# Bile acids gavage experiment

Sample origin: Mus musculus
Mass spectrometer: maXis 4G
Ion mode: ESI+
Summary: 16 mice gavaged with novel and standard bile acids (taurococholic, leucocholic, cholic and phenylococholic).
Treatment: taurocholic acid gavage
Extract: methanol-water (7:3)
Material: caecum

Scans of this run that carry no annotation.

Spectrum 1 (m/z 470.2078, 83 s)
big peaks (> 30 %): 251.0994 | mid-size peaks (10–30 %): 252.1030	130.0878	154.0486	138.0569 | small peaks (≤ 10 %): 130.0696	259.1078	159.9898	137.0469	116.0721	128.0777	321.1043	110.0620	176.1096	399.1525	204.1329	136.0810	384.9982	308.1920	194.0897	209.0760	120.0812

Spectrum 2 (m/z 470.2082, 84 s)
big peaks (> 30 %): 251.0992 | mid-size peaks (10–30 %): 175.1174	154.0474 | small peaks (≤ 10 %): 242.1056	127.0583	211.0946	137.0512	252.0889	140.0694	214.1438	234.1059	300.0206	198.0807	468.1989	129.0910	300.3330	147.0584	200.0385	202.1230	253.0569	365.1192	240.1292

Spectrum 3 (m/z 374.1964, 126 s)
big peaks (> 30 %): 262.1385	185.1658	129.1049	147.1149	130.0883	102.0595 | mid-size peaks (10–30 %): 187.0729	86.1010	145.0624	274.1027	226.1174	245.1142	244.1264	245.0754	84.0865	141.0674	302.0984	227.0669	263.1452	213.1595 | small peaks (≤ 10 %): 159.0776	84.0503

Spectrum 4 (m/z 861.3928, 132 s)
big peaks (> 30 %): 861.4025 | mid-size peaks (10–30 %): 261.1554	622.0289	488.1636	237.1220	357.1851 | small peaks (≤ 10 %): 202.0770	242.0963	230.0725	404.1509	484.1337	222.0851	369.1318	764.2744	229.0948	411.2311	470.1766	172.0664	393.1712	344.0607	301.1197	471.1240

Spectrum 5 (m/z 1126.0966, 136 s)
big peaks (> 30 %): 205.0981	188.0714 | mid-size peaks (10–30 %): 922.0051	189.0768	206.1017 | small peaks (≤ 10 %): 923.0126	144.0847	921.9070	146.0567	924.0480

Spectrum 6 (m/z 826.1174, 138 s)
big peaks (> 30 %): 622.0278	188.0723 | mid-size peaks (10–30 %): 205.0971 | small peaks (≤ 10 %): 623.0239	189.0759	206.0991	339.1318	190.0754	130.0343	624.0332	234.0976	241.0322	494.1264	811.3456	144.0743	229.0793	404.2322	231.1008	188.0229	232.1696	397.1024	607.1071

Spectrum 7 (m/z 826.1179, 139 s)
big peaks (> 30 %): 622.0298	188.0722 | mid-size peaks (10–30 %): 205.0976	189.0737	623.0338 | small peaks (≤ 10 %): 206.0983	423.1786	207.1069	540.2005	212.0576	540.9921	621.9203	476.0779	159.0925	326.1345	491.2520	476.1879	432.2475	644.2123	624.0305	391.1635	389.1631

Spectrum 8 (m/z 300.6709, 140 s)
big peaks (> 30 %): 136.0636 | mid-size peaks (10–30 %): 187.1095	130.0885	143.1222	84.0851	129.1018	155.0859	110.0752	127.0917	258.1472	204.1470	147.1130	183.1494 | small peaks (≤ 10 %): 86.1037	185.0962	201.1222	156.1077	159.0858	181.0619	222.1160	137.0516	189.0818

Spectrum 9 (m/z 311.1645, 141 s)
big peaks (> 30 %): 180.0879	152.0588 | mid-size peaks (10–30 %): 136.0784	84.0863	175.1196	129.1056	295.1603	147.1163	110.0746 | small peaks (≤ 10 %): 113.0744	215.1410	86.1049	120.0831	102.0598	183.1083	244.1645	198.1162	294.1484	250.1371	147.0807	116.0724	115.0889

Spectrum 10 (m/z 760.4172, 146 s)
big peaks (> 30 %): 760.4177 | mid-size peaks (10–30 %): 501.2276 | small peaks (≤ 10 %): 388.2537	201.0903	373.1718	329.1439	226.1186	147.1143	244.1279	614.3088	258.1063	155.0819	302.1342	371.2253	260.1962	502.2319	173.0952	345.1791	517.2965	390.1952	389.2585	214.1518

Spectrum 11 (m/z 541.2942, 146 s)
big peaks (> 30 %): 213.1241 | mid-size peaks (10–30 %): 116.0758	165.1039	136.0787	312.1514	541.2966	110.0734	230.1090	214.1210	139.0896	183.1119	195.1146	159.0758	156.0800	100.0775	169.1355	181.0959	184.0962	329.1662	132.1077	311.1706	169.1032

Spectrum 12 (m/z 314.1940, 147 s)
big peaks (> 30 %): 244.1648	147.1141 | mid-size peaks (10–30 %): 175.1195	136.0763	129.1036	130.0882	84.0847	171.1105	195.0735	245.1676	226.1528	213.1207	297.1790	127.0496 | small peaks (≤ 10 %): 101.1141	203.1028	169.1326	116.0727	110.0747	87.0617	196.0618	185.1660

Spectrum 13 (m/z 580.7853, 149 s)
big peaks (> 30 %): 173.1293	201.1227 | mid-size peaks (10–30 %): 578.2378	579.2531	459.2570	213.1250	173.0978	258.1461	175.1168	178.0713	327.1597 | small peaks (≤ 10 %): 458.3075	216.0881	147.1164	186.0872	136.0787	460.2560	434.1995	101.0739	204.0861	259.0865	269.0898

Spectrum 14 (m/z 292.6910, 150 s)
big peaks (> 30 %): 204.1356	129.1063	120.0841	147.1141	130.0896	136.0767 | mid-size peaks (10–30 %): 110.0747	84.0521	86.1001	186.1219	141.1028	84.0852	173.0929	166.0931	169.0980	127.0902	119.0531	130.0512	187.1108	257.1577	177.1023	175.1181

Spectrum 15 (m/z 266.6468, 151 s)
big peaks (> 30 %): 159.0936	132.0838	130.0678	170.0618	129.1039 | mid-size peaks (10–30 %): 130.0883	84.0858	204.1343	147.1151	99.0608	187.0890	160.0961	158.0617	144.0825	230.1269	158.0863	175.1219 | small peaks (≤ 10 %): 120.0849	115.0895	142.0668	103.0596	137.0610

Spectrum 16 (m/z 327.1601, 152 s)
big peaks (> 30 %): 136.0787	120.0833	175.1218	110.0742	129.1038	148.0778 | mid-size peaks (10–30 %): 217.1228	187.1099	147.1139	84.0872	167.0823	119.0515	130.0899	213.1223	102.0588	91.0588	181.0980	227.1116	169.0984	194.0782	157.1062	173.1389

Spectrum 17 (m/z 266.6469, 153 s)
big peaks (> 30 %): 159.0936	132.0836	130.0681	129.1052	170.0613	130.0886 | mid-size peaks (10–30 %): 204.1346	84.0861	147.1146	187.0896	115.0891	175.1196	133.0859	142.0720	110.0735	158.0879	120.0852 | small peaks (≤ 10 %): 158.0612	185.1074	131.0723	171.0673	169.1006

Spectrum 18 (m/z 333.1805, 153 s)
big peaks (> 30 %): 110.0740	159.0926	147.1139	136.0795	130.0883 | mid-size peaks (10–30 %): 129.1037	102.0596	132.0858	197.1284	144.0845	158.0918	170.0622	169.1355	120.0837	173.0940	217.0829	175.1158	209.1424	84.0873	191.0865	181.0983 | small peaks (≤ 10 %): 166.0785

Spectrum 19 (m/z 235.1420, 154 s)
big peaks (> 30 %): 137.1088 | mid-size peaks (10–30 %): 130.0901 | small peaks (≤ 10 %): 110.0762	138.1153	86.1007	84.0861	185.1372	129.1081	171.1539	82.0615	81.0530	120.0841	96.0711	223.1421	178.0677	98.0292	135.0784	221.0992	84.0512	95.0633	99.0314	142.1218

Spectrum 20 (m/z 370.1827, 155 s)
big peaks (> 30 %): 175.1193	145.0998	173.0923	120.0842	110.0753	136.0788	322.1842	147.1152	158.0928 | mid-size peaks (10–30 %): 305.1562	157.0649	129.1038	84.0889	198.0820	130.0872	204.1327	155.0834	225.1216	185.0954	102.0586	201.0823	115.0899

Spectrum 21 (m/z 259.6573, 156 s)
big peaks (> 30 %): 120.0835	175.1203 | mid-size peaks (10–30 %): 103.0573	159.0960	158.0935	146.0622	132.0843 | small peaks (≤ 10 %): 110.0757	116.0755	118.0686	255.1444	130.0905	121.0870	140.0849	129.1078	147.1127	86.1006	136.0795	111.0974	145.0705	140.1080	183.1184

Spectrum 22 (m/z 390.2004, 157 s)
big peaks (> 30 %): 110.0757	348.1655	230.1386	321.1745	129.1046	130.0896	147.1154	234.1464	307.1653 | mid-size peaks (10–30 %): 355.1887	320.1706	84.0860	183.1139	213.0870	84.0506	231.0964	210.1232	241.0818	229.1537	237.1361	182.1287	197.1276

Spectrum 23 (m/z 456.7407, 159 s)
big peaks (> 30 %): 237.1338	166.0626	110.0750	220.1088	209.1396	251.1489	147.1152	407.2069	129.1055	130.0899	223.1555 | mid-size peaks (10–30 %): 347.1916	258.1447	350.2167	276.1546	456.7422	164.1202	330.1636	238.1363	407.7088	288.1168	102.0591

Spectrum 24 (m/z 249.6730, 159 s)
big peaks (> 30 %): 175.1209	86.1009 | mid-size peaks (10–30 %): 158.0951	185.1059	116.0742	84.0878	130.0994	140.0827	110.0755 | small peaks (≤ 10 %): 176.1210	120.0874	195.1154	185.0722	144.0785	157.1135	114.1083	115.0904	177.1230	159.0958	113.0797	129.1052	146.0996

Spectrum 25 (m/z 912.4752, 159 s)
big peaks (> 30 %): 912.4804 | small peaks (≤ 10 %): 637.3300	237.1374	204.0840	566.2932	676.3661	537.1848	205.0927	606.2829	767.3810	563.2647	677.3644	186.0794	244.1750	350.2206	764.3909	498.3006	585.2689	402.1569	239.1199	324.1532	462.2282

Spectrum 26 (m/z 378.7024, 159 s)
big peaks (> 30 %): 175.1205	110.0754	201.1224 | mid-size peaks (10–30 %): 129.0671	120.0847	143.1217	84.0866	206.1198	147.1159	269.1238	130.0910	86.1020	127.0909	136.0788	226.1183	287.1379	251.1483	213.0881	204.1367	129.1075	258.1496	159.1143

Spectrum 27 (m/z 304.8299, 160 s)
big peaks (> 30 %): 110.0752	166.0625	237.1349 | mid-size peaks (10–30 %): 130.0896	129.1051	220.1088	84.0864	178.1356	251.1505	147.1154	223.1560	209.1395	164.1204	258.1458 | small peaks (≤ 10 %): 138.0676	102.0596	159.0788	173.0928	120.0838	111.0768	238.1377	124.0424

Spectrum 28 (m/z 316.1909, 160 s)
big peaks (> 30 %): 175.1205	86.1022	158.0943	231.0987 | mid-size peaks (10–30 %): 197.1291	203.1044	147.1167	110.0740	199.1801	129.1069	185.0940	116.0739	269.1204	140.0756	130.1000	287.1352	229.1525	141.0691	159.0777	130.0898	226.1199	304.1589

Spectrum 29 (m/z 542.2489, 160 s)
big peaks (> 30 %): 223.1076	251.1018 | mid-size peaks (10–30 %): 224.1115	136.0791	252.1047 | small peaks (≤ 10 %): 147.1165	200.1069	86.1016	201.1210	203.1072	130.0913	178.0905	129.1048	316.1837	433.2298	373.1689	249.1655	145.0985	187.1078	540.2780	201.0886	157.0970

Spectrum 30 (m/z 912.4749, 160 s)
big peaks (> 30 %): 912.4853 | mid-size peaks (10–30 %): 276.1054 | small peaks (≤ 10 %): 610.1451	848.4124	223.1019	204.1025	802.2974	593.7911	377.1615	514.1573	136.0689	384.1277	632.3741	707.2742	878.3334	750.3256	736.2292	110.1031	357.2120	396.1081	583.2237	258.0963
